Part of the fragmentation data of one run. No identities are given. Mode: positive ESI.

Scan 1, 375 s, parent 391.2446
[391.2433,999]; [389.1218,574]; [356.0945,196]; [331.0842,78]; [288.0560,61]; [339.9883,53]; [211.0767,50]; [341.1966,48]; [362.9296,48]; [313.0649,46]; [120.9880,45]; [264.0661,43]; [357.0959,43]; [359.0826,43]

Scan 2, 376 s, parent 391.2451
[391.2419,999]; [389.1193,386]; [341.0573,95]; [374.1009,83]; [359.0794,82]; [356.0811,80]; [331.0779,63]; [357.0636,53]; [311.0602,48]; [168.0664,43]; [203.1430,43]; [299.0925,43]; [240.0646,42]; [339.0036,42]

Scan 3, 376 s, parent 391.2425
[391.2421,999]; [389.1254,188]; [389.2202,46]; [349.1752,41]; [223.0585,39]; [297.9395,39]; [217.0613,38]; [389.0837,38]; [374.0899,33]; [356.1005,32]; [357.0930,32]; [167.0140,31]; [343.0774,31]; [315.0139,29]

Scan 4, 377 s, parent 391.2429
[391.2466,999]; [389.1230,927]; [331.0728,183]; [359.0720,166]; [356.0846,147]; [224.0939,134]; [389.1665,121]; [343.0857,118]; [261.1269,98]; [163.0319,91]; [263.2290,91]; [285.0771,91]; [316.0552,91]; [84.0354,78]

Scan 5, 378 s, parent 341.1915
[223.1284,999]; [247.2044,144]; [249.0350,116]; [245.0813,109]; [186.9210,102]; [163.0305,95]; [81.0703,91]; [222.9482,77]; [283.1680,77]; [224.1288,74]; [84.0821,70]; [205.0023,70]; [220.9602,70]; [264.9888,67]

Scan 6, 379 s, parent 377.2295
[377.2310,999]; [375.1064,246]; [223.1319,166]; [308.9948,161]; [290.8755,115]; [253.0990,110]; [360.0811,110]; [314.8995,105]; [185.1229,100]; [288.9543,100]; [222.9700,90]; [342.0885,90]; [222.9255,75]; [317.0498,70]

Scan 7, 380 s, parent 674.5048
[674.5120,999]; [175.1311,490]; [233.1682,283]; [392.0174,273]; [560.1071,236]; [477.9669,217]; [583.4113,217]; [117.0929,207]; [541.3828,207]; [548.8242,207]; [637.1485,207]; [292.2317,198]; [315.0700,198]; [140.0713,189]

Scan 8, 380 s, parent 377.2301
[377.2280,999]; [375.1084,453]; [174.1310,144]; [249.9414,140]; [314.0891,119]; [155.1402,110]; [331.0692,110]; [197.0490,102]; [137.0607,97]; [207.0149,97]; [254.0591,97]; [209.1128,93]; [315.9928,93]; [336.9759,93]

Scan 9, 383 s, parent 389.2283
[389.2271,999]; [331.0804,504]; [360.0715,330]; [177.0516,304]; [369.1999,278]; [341.0461,243]; [89.0599,226]; [205.0052,182]; [230.0199,182]; [296.8863,182]; [165.0425,174]; [342.0652,174]; [366.9976,174]; [334.0789,165]

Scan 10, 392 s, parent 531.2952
[531.2946,999]; [251.1313,331]; [313.0780,163]; [489.4297,163]; [463.3438,154]; [89.0605,144]; [237.0512,135]; [303.1527,135]; [515.3587,135]; [173.1229,130]; [307.9961,125]; [366.9632,125]; [154.0177,120]; [284.8307,115]

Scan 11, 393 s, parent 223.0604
[223.0607,999]; [187.0361,221]; [209.0124,207]; [196.0305,168]; [135.1119,144]; [133.0853,130]; [191.9685,130]; [211.0186,125]; [162.9336,120]; [195.0140,110]; [204.9977,110]; [207.0479,106]; [191.9953,91]; [200.9718,91]

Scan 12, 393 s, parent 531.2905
[531.2973,999]; [117.9645,111]; [277.2204,97]; [496.2556,97]; [516.4217,89]; [413.3058,84]; [438.1971,78]; [408.1766,76]; [508.7690,76]; [221.0580,73]; [528.2487,73]; [529.3317,67]; [131.0850,59]; [373.1002,59]

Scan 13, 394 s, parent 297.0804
[283.0293,999]; [267.0000,951]; [225.0391,819]; [281.0517,362]; [267.9998,293]; [227.0398,267]; [284.0277,249]; [209.0106,230]; [265.0180,198]; [227.0176,190]; [207.0302,168]; [198.9647,154]; [248.9919,146]; [190.9999,143]

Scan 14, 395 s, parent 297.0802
[283.0288,999]; [266.9966,871]; [225.0413,512]; [281.0463,333]; [227.0234,193]; [268.0012,189]; [265.0176,167]; [285.0081,146]; [284.0309,124]; [248.9886,110]; [209.0135,100]; [268.9973,100]; [285.0314,97]; [226.0503,93]

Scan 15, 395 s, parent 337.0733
[337.0737,999]; [297.0719,42]; [299.0582,35]; [224.0672,34]; [225.0570,31]; [228.0454,31]; [273.1901,30]; [301.9962,23]; [225.0133,22]; [261.2187,18]; [196.0309,17]; [303.0386,17]; [208.0286,15]; [335.2112,15]

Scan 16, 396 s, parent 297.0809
[283.0302,999]; [225.0440,514]; [284.0251,401]; [267.0004,394]; [268.9865,324]; [227.0311,260]; [281.0433,239]; [267.9942,232]; [233.1920,204]; [228.0533,197]; [283.1777,197]; [119.0833,183]; [225.0204,183]; [91.0566,155]

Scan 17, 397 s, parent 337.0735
[337.0742,999]; [335.3219,136]; [191.0185,127]; [227.0566,119]; [264.0069,119]; [298.9316,115]; [323.0479,115]; [299.0521,111]; [290.0133,107]; [101.0960,99]; [212.0107,95]; [216.9958,95]; [291.9269,95]; [286.9568,90]

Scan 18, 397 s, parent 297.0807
[283.0319,999]; [266.9954,468]; [254.8813,395]; [281.0571,375]; [284.0168,343]; [185.9986,312]; [275.1089,291]; [267.9831,250]; [151.1103,229]; [225.0383,229]; [284.9996,229]; [142.1325,198]; [227.0223,177]; [268.9982,177]

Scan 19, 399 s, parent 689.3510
[689.3502,999]; [481.3390,130]; [257.1512,110]; [663.1093,110]; [668.0587,110]; [161.1338,104]; [569.2805,100]; [89.0586,97]; [233.1316,97]; [652.3322,97]; [615.1027,80]; [664.0601,80]; [233.1920,67]; [227.1561,63]

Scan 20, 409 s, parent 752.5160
[752.5135,999]; [315.1717,234]; [149.1013,222]; [333.0125,210]; [304.1640,197]; [736.4972,197]; [234.1879,191]; [735.4846,191]; [713.9650,185]; [165.0800,173]; [283.1638,166]; [465.9863,166]; [259.2076,160]; [749.4302,160]

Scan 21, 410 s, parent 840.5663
[840.5591,999]; [89.0589,346]; [259.2051,274]; [277.2128,216]; [173.0962,178]; [164.9699,173]; [824.5381,168]; [90.0619,163]; [86.0309,144]; [265.0652,144]; [135.0847,139]; [319.1644,139]; [452.0940,139]; [652.2102,139]

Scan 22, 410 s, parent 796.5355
[796.5344,999]; [746.9460,258]; [229.1444,251]; [299.2078,239]; [207.1135,213]; [95.0785,187]; [177.1140,174]; [436.2113,174]; [442.7984,168]; [163.1120,155]; [243.1174,155]; [405.3805,155]; [552.1924,155]; [175.1058,142]

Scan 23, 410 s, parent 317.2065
[317.2048,999]; [225.0404,141]; [137.0893,133]; [207.0289,121]; [210.1550,121]; [226.0498,113]; [164.9724,101]; [194.0358,93]; [223.0582,93]; [227.1363,93]; [167.0174,89]; [209.1026,89]; [290.1454,85]; [191.1420,81]

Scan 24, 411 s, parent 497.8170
[177.1144,999]; [133.0842,960]; [346.2405,307]; [486.8205,303]; [243.1500,299]; [89.0575,295]; [437.2304,273]; [166.0891,256]; [188.1009,256]; [210.1067,243]; [235.1448,235]; [315.2165,235]; [155.1009,230]; [303.2233,222]

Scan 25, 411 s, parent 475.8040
[89.0603,999]; [188.1045,454]; [232.1257,368]; [102.0671,323]; [464.8197,313]; [364.1500,282]; [166.0852,278]; [133.0808,262]; [399.7361,197]; [177.1083,192]; [305.1550,192]; [163.0847,187]; [88.0347,177]; [282.1745,177]

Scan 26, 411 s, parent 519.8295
[133.0836,999]; [89.0593,662]; [232.1298,470]; [177.1095,370]; [243.1539,329]; [276.1566,329]; [337.2234,289]; [210.1153,270]; [221.1407,266]; [188.1038,222]; [295.6901,222]; [199.1245,218]; [481.2525,196]; [437.2258,192]

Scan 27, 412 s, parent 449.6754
[449.6779,999]; [130.0491,984]; [131.0471,347]; [84.0408,313]; [441.1586,290]; [243.0440,226]; [412.6547,226]; [418.1531,215]; [274.1129,211]; [76.0379,204]; [367.1423,200]; [266.1256,170]; [289.0442,170]; [140.0154,162]

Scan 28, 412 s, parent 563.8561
[221.1378,999]; [133.0860,764]; [232.1279,685]; [561.3720,653]; [188.1047,600]; [89.0591,529]; [177.1086,496]; [147.0787,424]; [337.7262,418]; [563.8529,418]; [254.1362,398]; [553.8696,372]; [265.1620,346]; [199.1258,340]

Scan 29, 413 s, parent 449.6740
[449.6725,999]; [130.0479,610]; [84.0387,310]; [441.1583,303]; [133.0820,195]; [392.0415,137]; [177.0318,126]; [441.6574,126]; [274.1113,119]; [240.1087,115]; [76.0481,112]; [418.1685,112]; [210.1118,108]; [276.1395,108]

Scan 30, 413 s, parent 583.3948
[581.3657,999]; [177.1107,456]; [89.0580,320]; [219.1191,237]; [80.0521,180]; [574.8846,175]; [254.1418,162]; [329.1840,162]; [369.2171,149]; [188.0987,145]; [199.1233,145]; [297.1840,145]; [348.2156,145]; [404.9012,145]

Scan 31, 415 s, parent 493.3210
[347.1637,999]; [195.1261,891]; [348.1771,891]; [293.2038,810]; [256.0896,756]; [423.0653,756]; [444.6821,756]; [448.3138,756]; [304.9571,702]; [350.9486,702]; [428.0723,702]; [331.2858,675]; [469.1767,648]; [233.9543,621]

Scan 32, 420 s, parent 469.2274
[460.2209,999]; [460.7195,438]; [299.1181,228]; [133.0863,185]; [281.1008,163]; [461.2509,127]; [322.1152,123]; [94.0785,119]; [282.1917,119]; [440.7498,116]; [357.6552,112]; [386.1109,112]; [467.2780,105]; [379.1917,98]

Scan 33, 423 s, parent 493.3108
[493.3140,999]; [473.2875,227]; [281.1785,131]; [448.1696,123]; [463.0187,123]; [429.6925,115]; [166.0906,104]; [188.1048,104]; [277.2122,104]; [438.2061,104]; [137.1089,100]; [229.2112,100]; [286.0229,100]; [488.3697,96]

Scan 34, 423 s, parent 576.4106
[576.4150,999]; [133.0864,249]; [560.3910,198]; [89.0585,163]; [147.0800,159]; [278.2191,148]; [492.0347,148]; [527.0046,144]; [284.0868,136]; [486.0209,132]; [574.3053,132]; [233.1925,128]; [457.9244,128]; [541.7971,128]

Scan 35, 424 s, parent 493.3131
[493.3116,999]; [324.9063,124]; [194.1194,120]; [275.9233,117]; [393.9077,117]; [88.0395,113]; [125.0969,113]; [133.0995,109]; [238.1533,106]; [446.9471,106]; [171.1166,99]; [171.0576,95]; [475.3126,95]; [285.1872,88]

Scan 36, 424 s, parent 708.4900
[708.4973,999]; [244.1308,177]; [89.0597,164]; [165.0917,159]; [131.0749,137]; [592.0677,128]; [691.4850,128]; [162.0562,124]; [343.2198,124]; [150.0639,119]; [355.0320,119]; [390.8029,115]; [615.0334,110]; [171.0666,106]

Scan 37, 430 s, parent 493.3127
[493.3175,999]; [177.1071,116]; [90.9997,98]; [412.9415,92]; [280.1880,89]; [394.0710,86]; [90.9768,83]; [243.1180,77]; [274.9228,74]; [423.5192,71]; [416.8142,68]; [175.1070,62]; [342.0751,62]; [401.1654,62]

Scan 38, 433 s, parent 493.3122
[493.3148,999]; [109.1023,121]; [220.0816,115]; [435.2290,103]; [406.6941,91]; [406.7571,88]; [104.1014,85]; [172.9533,76]; [430.7609,76]; [355.2096,73]; [306.0339,70]; [184.0702,67]; [438.1190,67]; [121.0617,64]

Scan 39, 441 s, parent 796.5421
[796.5502,999]; [233.1930,122]; [379.9511,119]; [296.1794,102]; [735.4966,102]; [521.1569,92]; [182.0345,88]; [103.0537,85]; [187.9991,85]; [447.0493,85]; [277.2120,82]; [498.1178,82]; [287.1452,78]; [538.8427,78]

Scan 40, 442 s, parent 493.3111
[493.3158,999]; [262.9949,78]; [269.0999,78]; [300.9713,78]; [366.9607,78]; [349.1410,75]; [145.0188,73]; [159.1275,70]; [386.4295,70]; [89.0615,61]; [427.0148,61]; [490.3124,61]; [365.1466,58]; [230.0907,55]

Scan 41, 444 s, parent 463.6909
[463.6910,999]; [335.2549,432]; [130.0482,349]; [84.0434,250]; [409.1530,160]; [183.0423,147]; [453.2466,138]; [131.0490,131]; [455.6859,131]; [426.1757,125]; [252.0882,122]; [384.1534,118]; [257.1188,115]; [319.2311,115]

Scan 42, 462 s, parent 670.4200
[670.4219,999]; [597.3306,47]; [243.1162,41]; [155.0669,40]; [287.1442,28]; [171.0625,24]; [667.4778,22]; [463.2524,22]; [662.5159,21]; [391.1986,20]; [453.0299,20]; [666.4835,20]; [232.0891,20]; [417.1451,20]

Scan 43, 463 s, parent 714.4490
[714.4465,999]; [375.1917,52]; [391.1895,43]; [479.2477,42]; [710.4839,37]; [213.1116,36]; [243.1167,36]; [287.1459,36]; [278.2180,35]; [199.0952,35]; [711.5358,33]; [279.0399,30]; [601.3203,27]; [648.0176,26]

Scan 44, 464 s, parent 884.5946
[884.5969,999]; [233.1926,284]; [277.2104,136]; [121.0637,115]; [868.5688,84]; [133.0865,82]; [148.0798,74]; [867.5652,72]; [283.1634,68]; [177.1076,66]; [134.0892,62]; [163.0782,60]; [315.8579,60]; [375.1710,54]

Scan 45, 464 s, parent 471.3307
[177.1124,999]; [359.1960,969]; [133.0835,693]; [277.2121,546]; [360.2124,247]; [299.1601,241]; [165.0907,235]; [89.0565,212]; [199.1168,212]; [464.7993,212]; [253.1483,206]; [424.7244,206]; [413.2417,200]; [234.2012,194]

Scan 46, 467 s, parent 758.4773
[758.4736,999]; [754.5158,64]; [755.5305,44]; [277.2083,35]; [171.1252,34]; [227.1137,32]; [463.2545,32]; [470.2133,31]; [91.0567,27]; [331.1764,27]; [419.2268,25]; [261.2310,25]; [550.4525,22]; [287.1507,22]

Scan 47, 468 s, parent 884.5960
[884.6020,999]; [233.1889,348]; [277.2166,266]; [133.0869,171]; [177.1118,164]; [89.0590,151]; [147.0807,138]; [759.1521,125]; [536.1049,115]; [868.5840,112]; [113.1302,102]; [107.0478,95]; [260.0283,95]; [151.0234,92]

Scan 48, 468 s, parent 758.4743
[758.4734,999]; [754.5497,62]; [685.3813,49]; [310.2020,36]; [171.0614,35]; [262.1155,31]; [420.1396,31]; [139.0645,30]; [511.7352,30]; [574.3336,28]; [743.4205,28]; [750.8111,28]; [419.2224,27]; [577.1324,25]

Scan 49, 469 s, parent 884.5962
[884.5962,999]; [233.1906,152]; [277.2199,133]; [259.2049,108]; [165.0872,89]; [479.2544,77]; [161.1209,70]; [232.1764,68]; [255.1603,68]; [221.1526,65]; [314.2806,65]; [710.9340,63]; [867.5735,63]; [131.0617,61]

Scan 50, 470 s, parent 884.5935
[884.5910,999]; [133.0866,316]; [89.0571,154]; [233.1891,145]; [277.2131,122]; [234.1907,115]; [125.0569,77]; [326.0328,77]; [147.0820,72]; [572.3098,72]; [284.1421,70]; [383.9241,68]; [121.0326,66]; [177.1148,63]

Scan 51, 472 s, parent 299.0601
[299.0602,999]; [285.0166,137]; [283.0206,120]; [285.0563,109]; [177.1103,95]; [222.9504,95]; [249.0236,95]; [233.1910,88]; [149.0578,84]; [246.9235,84]; [277.0879,84]; [266.9230,81]; [282.0563,74]; [247.0126,70]

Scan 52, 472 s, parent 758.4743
[758.4734,999]; [754.5211,80]; [755.5426,64]; [259.1146,59]; [243.1273,58]; [347.1674,55]; [121.0652,46]; [303.1366,43]; [685.3483,43]; [361.2452,40]; [127.0356,37]; [523.2712,37]; [687.3979,37]; [93.0686,34]

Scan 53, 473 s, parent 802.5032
[802.5032,999]; [798.5494,131]; [375.2054,77]; [246.1073,76]; [90.0627,56]; [115.0386,37]; [272.1517,36]; [624.7896,36]; [800.4129,35]; [799.4788,32]; [292.1289,31]; [161.1331,30]; [189.1051,30]; [262.0967,30]

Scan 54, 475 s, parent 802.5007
[802.5024,999]; [798.5471,193]; [375.2137,96]; [272.1550,68]; [260.1193,65]; [277.2073,61]; [799.5346,60]; [800.1050,60]; [117.0683,55]; [93.0702,53]; [133.0856,50]; [800.5553,50]; [302.1641,46]; [122.0545,44]

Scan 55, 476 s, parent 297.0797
[283.0269,999]; [226.0468,291]; [268.0066,285]; [264.9820,214]; [227.0235,178]; [189.0390,172]; [141.0563,166]; [248.9870,166]; [225.0532,161]; [281.0511,161]; [284.0248,161]; [267.0121,155]; [188.9512,143]; [197.1521,143]

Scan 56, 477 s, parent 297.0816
[283.0269,999]; [266.9937,536]; [281.0479,450]; [284.0304,404]; [211.0083,205]; [158.1139,192]; [207.0551,185]; [227.9681,185]; [97.0601,146]; [192.9761,146]; [213.0120,146]; [225.0388,146]; [248.9955,146]; [108.0345,139]

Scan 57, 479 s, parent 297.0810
[283.0247,999]; [266.9984,840]; [148.1199,594]; [183.1327,463]; [211.0629,405]; [284.0340,405]; [297.0849,405]; [136.9311,391]; [209.0051,333]; [145.0132,319]; [185.0269,319]; [223.0311,304]; [260.0219,304]; [84.9599,290]

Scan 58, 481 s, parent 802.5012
[802.5009,999]; [798.5438,151]; [303.1418,83]; [660.0043,57]; [729.4238,55]; [375.1943,50]; [287.1420,49]; [523.2809,49]; [118.1310,42]; [253.1399,40]; [684.8019,40]; [800.9451,40]; [159.1163,39]; [272.1553,39]

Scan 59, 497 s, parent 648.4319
[648.4369,999]; [277.2176,260]; [133.0825,201]; [89.0589,176]; [233.1810,147]; [165.0937,129]; [87.0461,122]; [147.0798,108]; [119.0488,95]; [167.0297,88]; [603.4025,81]; [489.3531,79]; [205.1054,77]; [80.9441,68]

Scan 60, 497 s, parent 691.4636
[691.4719,999]; [277.2133,880]; [133.0837,571]; [177.1100,422]; [148.0836,315]; [87.0402,303]; [233.1888,291]; [343.2008,262]; [321.2400,256]; [107.0649,220]; [441.2745,220]; [235.2002,196]; [560.3793,196]; [580.3278,196]

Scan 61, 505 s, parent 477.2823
[477.2783,999]; [474.3442,297]; [475.3492,92]; [475.3100,58]; [459.2811,51]; [188.1139,44]; [204.1041,43]; [467.8042,39]; [165.0894,36]; [233.1842,36]; [285.0286,36]; [411.2319,36]; [407.2144,34]; [210.1151,33]

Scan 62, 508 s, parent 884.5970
[884.5943,999]; [867.5828,178]; [177.1079,105]; [335.2509,91]; [306.2050,84]; [207.1392,80]; [165.0844,77]; [89.0575,75]; [343.0689,75]; [609.9184,75]; [131.0677,71]; [165.0603,68]; [277.2320,66]; [360.9659,66]

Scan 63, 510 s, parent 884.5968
[884.5888,999]; [133.0868,230]; [233.1882,183]; [313.2738,130]; [670.2621,127]; [89.0578,110]; [867.6142,110]; [247.9230,107]; [115.0609,100]; [165.0945,100]; [522.3692,100]; [277.2211,97]; [277.2451,97]; [283.1500,97]

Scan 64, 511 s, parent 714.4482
[714.4500,999]; [711.4906,52]; [89.0607,40]; [216.1016,39]; [235.2026,39]; [303.1512,39]; [271.1465,36]; [277.2057,36]; [463.2419,36]; [179.0706,35]; [376.1623,35]; [415.1397,33]; [644.8583,33]; [352.1409,31]

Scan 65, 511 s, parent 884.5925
[884.6038,999]; [292.1772,102]; [233.1958,96]; [89.0589,88]; [321.2328,88]; [313.2607,77]; [479.9637,75]; [309.1902,72]; [447.1977,72]; [269.1683,69]; [868.5885,69]; [243.1421,67]; [259.2208,67]; [281.0323,67]

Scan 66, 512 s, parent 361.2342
[361.2296,999]; [359.2130,276]; [315.6754,40]; [167.0205,35]; [226.9780,33]; [274.1072,33]; [277.0941,33]; [259.9728,30]; [329.0577,30]

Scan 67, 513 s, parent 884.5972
[884.5967,999]; [133.0839,188]; [233.1929,188]; [119.0865,170]; [89.0585,148]; [761.5435,115]; [281.1741,106]; [321.2476,106]; [277.2143,100]; [391.1935,85]; [757.6582,79]; [259.1128,76]; [835.4870,73]; [848.5557,73]

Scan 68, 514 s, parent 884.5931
[884.5909,999]; [233.1903,206]; [133.0854,144]; [868.5894,122]; [422.8478,100]; [865.8943,100]; [150.0725,95]; [723.6541,90]; [211.1341,84]; [277.2196,79]; [844.3401,68]; [165.0879,65]; [278.2164,65]; [236.9454,62]

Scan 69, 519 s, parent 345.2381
[345.2382,999]; [343.6955,369]; [343.1920,343]; [327.1969,151]; [343.1601,144]; [235.1569,125]; [333.2215,103]; [285.1457,100]; [233.0551,96]; [330.1673,92]; [238.9219,88]; [137.0977,85]; [148.0025,81]; [239.9211,81]

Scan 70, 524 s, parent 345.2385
[345.2368,999]; [343.1916,102]; [343.6930,86]; [258.8839,29]; [320.9723,27]; [146.0944,27]; [256.8837,25]; [177.0999,21]; [218.9517,18]; [252.0815,18]; [216.0965,17]; [102.0931,17]; [253.0795,15]; [275.1608,15]

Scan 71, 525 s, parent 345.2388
[345.2372,999]; [343.6942,175]; [343.1970,121]; [163.9229,41]; [283.1014,40]; [172.9894,37]; [278.9903,36]; [212.0103,30]; [275.0196,30]; [254.9622,29]; [251.0751,28]; [327.2024,28]; [342.9558,26]; [181.0321,23]

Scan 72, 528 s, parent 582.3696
[535.2704,999]; [582.3711,804]; [536.2701,331]; [537.2764,146]; [447.2177,79]; [419.1863,66]; [579.2605,53]; [433.1958,51]; [580.2565,48]; [462.2444,46]; [432.1877,44]; [506.2198,43]; [579.4232,43]; [461.2353,37]

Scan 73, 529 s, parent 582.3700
[582.3675,999]; [535.2709,428]; [536.2699,294]; [447.2167,90]; [579.4189,76]; [537.2738,68]; [469.2404,55]; [507.2342,55]; [433.1991,50]; [535.3355,46]; [474.2365,46]; [506.2207,40]; [579.2567,38]; [434.2567,36]

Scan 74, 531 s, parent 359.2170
[359.2137,999]; [354.7116,191]; [193.9463,171]; [341.2394,150]; [220.9376,145]; [151.9703,135]; [90.9766,129]; [239.0416,129]; [343.2096,129]; [357.1935,129]; [228.1284,119]; [180.9584,114]; [111.0470,104]; [230.1502,104]

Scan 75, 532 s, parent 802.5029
[802.4979,999]; [798.5442,180]; [781.5137,101]; [800.9717,83]; [799.5526,71]; [551.2921,67]; [259.2059,53]; [595.3250,46]; [781.5736,45]; [216.0888,41]; [562.1258,39]; [739.4587,39]; [523.2711,38]; [376.2219,37]

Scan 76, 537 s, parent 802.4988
[802.4985,999]; [798.5720,92]; [199.0887,75]; [391.1925,66]; [781.5513,66]; [287.1486,65]; [632.7097,63]; [799.5410,62]; [186.0408,57]; [134.0870,56]; [87.0802,53]; [669.4130,51]; [91.0725,50]; [122.0752,50]

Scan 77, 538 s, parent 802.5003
[802.5038,999]; [531.2595,136]; [171.0655,65]; [419.2108,65]; [215.0874,64]; [375.1972,58]; [798.5460,58]; [177.1028,57]; [287.1516,57]; [331.1677,57]; [435.2258,55]; [463.2504,55]; [234.1941,52]; [800.5712,50]

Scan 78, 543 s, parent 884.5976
[884.5995,999]; [277.2130,135]; [133.0836,118]; [233.1908,113]; [867.5701,107]; [89.0574,86]; [177.1187,59]; [347.2291,52]; [175.1044,49]; [867.6772,49]; [121.0641,47]; [723.2402,46]; [868.7198,46]; [135.1162,44]

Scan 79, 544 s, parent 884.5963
[884.5959,999]; [233.1862,110]; [89.0599,77]; [868.6025,77]; [133.0831,74]; [867.5898,71]; [271.1637,61]; [523.7404,57]; [305.2407,52]; [119.0870,51]; [425.8543,51]; [470.0110,51]; [221.1420,49]; [342.0526,49]

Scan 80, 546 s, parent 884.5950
[884.5911,999]; [133.0856,182]; [233.1937,130]; [655.3214,88]; [118.9749,86]; [147.0783,86]; [177.1198,78]; [805.6041,75]; [233.1552,73]; [586.3622,73]; [87.0457,70]; [171.1083,70]; [121.0623,65]; [261.1369,65]

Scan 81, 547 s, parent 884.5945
[884.6010,999]; [233.1889,215]; [133.0849,189]; [117.0913,162]; [89.0596,152]; [277.2120,149]; [147.0779,142]; [330.8738,129]; [751.8789,106]; [217.1229,103]; [119.0839,89]; [393.1287,86]; [441.2648,83]; [729.1788,79]

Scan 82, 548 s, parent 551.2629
[549.2519,999]; [551.2638,724]; [521.2543,179]; [407.2155,104]; [434.2000,86]; [533.2566,80]; [205.0748,66]; [366.2779,66]; [185.0928,63]; [461.2106,63]; [433.2347,60]; [421.2426,58]; [479.2431,55]; [433.2030,51]

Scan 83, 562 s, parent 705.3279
[608.2595,999]; [609.2653,416]; [691.4622,291]; [233.1875,225]; [277.2170,214]; [89.0595,212]; [133.0851,144]; [475.2107,141]; [447.2165,129]; [535.2195,129]; [549.2488,119]; [177.1112,108]; [610.2625,102]; [692.4646,89]

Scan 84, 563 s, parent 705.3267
[608.2603,999]; [233.1883,456]; [691.4653,417]; [609.2615,368]; [89.0604,360]; [133.0877,357]; [277.2180,233]; [147.0787,214]; [535.2331,186]; [536.2318,180]; [165.0890,176]; [475.2101,176]; [121.0631,157]; [607.2545,139]

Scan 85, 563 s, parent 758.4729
[758.4733,999]; [743.5439,91]; [89.0623,84]; [331.1662,75]; [278.2194,74]; [233.1874,54]; [419.2176,50]; [507.2735,50]; [133.0851,49]; [754.5004,44]; [272.9001,42]; [755.4597,42]; [615.3793,39]; [167.1015,36]

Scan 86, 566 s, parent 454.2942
[451.2902,999]; [443.3088,637]; [89.0574,615]; [326.2122,527]; [87.0414,494]; [445.2740,483]; [233.1822,428]; [195.1200,351]; [166.0892,340]; [210.1089,318]; [452.2859,296]; [165.0883,274]; [113.1314,263]; [378.2058,263]

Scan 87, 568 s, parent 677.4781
[677.4799,999]; [400.0025,94]; [473.3431,87]; [651.3611,74]; [321.2317,71]; [663.4515,71]; [275.2056,69]; [195.9809,66]; [278.0964,66]; [548.2009,64]; [359.8764,61]; [486.9248,61]; [254.1409,59]; [303.9533,59]

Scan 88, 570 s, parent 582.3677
[582.3700,999]; [567.4505,368]; [171.0631,58]; [89.0622,57]; [133.0849,56]; [568.4390,52]; [155.0615,51]; [265.1631,35]; [331.1658,33]; [149.0968,32]; [315.1765,30]; [579.3171,28]; [194.1301,25]; [227.1125,25]

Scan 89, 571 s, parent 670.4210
[670.4231,999]; [243.1184,58]; [667.4763,56]; [331.1900,45]; [419.2169,39]; [436.2340,38]; [287.1486,28]; [135.0960,26]; [155.0636,26]; [597.3121,26]; [218.0805,26]; [306.1245,24]; [215.0639,23]; [244.1204,23]

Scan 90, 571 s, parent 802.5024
[802.4978,999]; [798.5359,130]; [799.5504,67]; [183.0997,52]; [359.1925,48]; [795.5033,48]; [553.6013,41]; [251.0671,40]; [509.2784,40]; [464.1470,36]; [495.2133,36]; [523.2615,35]; [799.2317,35]; [689.0541,34]

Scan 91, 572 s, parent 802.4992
[802.5034,999]; [798.5388,109]; [199.0927,74]; [259.1291,53]; [375.1998,52]; [314.2933,44]; [800.5482,41]; [347.1682,37]; [174.0563,32]; [411.2247,32]; [343.1884,31]; [558.5732,31]; [623.1907,31]; [507.3018,30]

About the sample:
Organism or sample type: Citrus sinensis
Instrument: maXis 4G
Study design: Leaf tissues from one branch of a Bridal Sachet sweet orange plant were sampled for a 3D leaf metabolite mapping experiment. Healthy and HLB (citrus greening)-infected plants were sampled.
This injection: extract: ethanol (100%); material: leaf
Dataset: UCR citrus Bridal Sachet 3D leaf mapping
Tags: citrus, orange, HLB, greening, leaf
Repository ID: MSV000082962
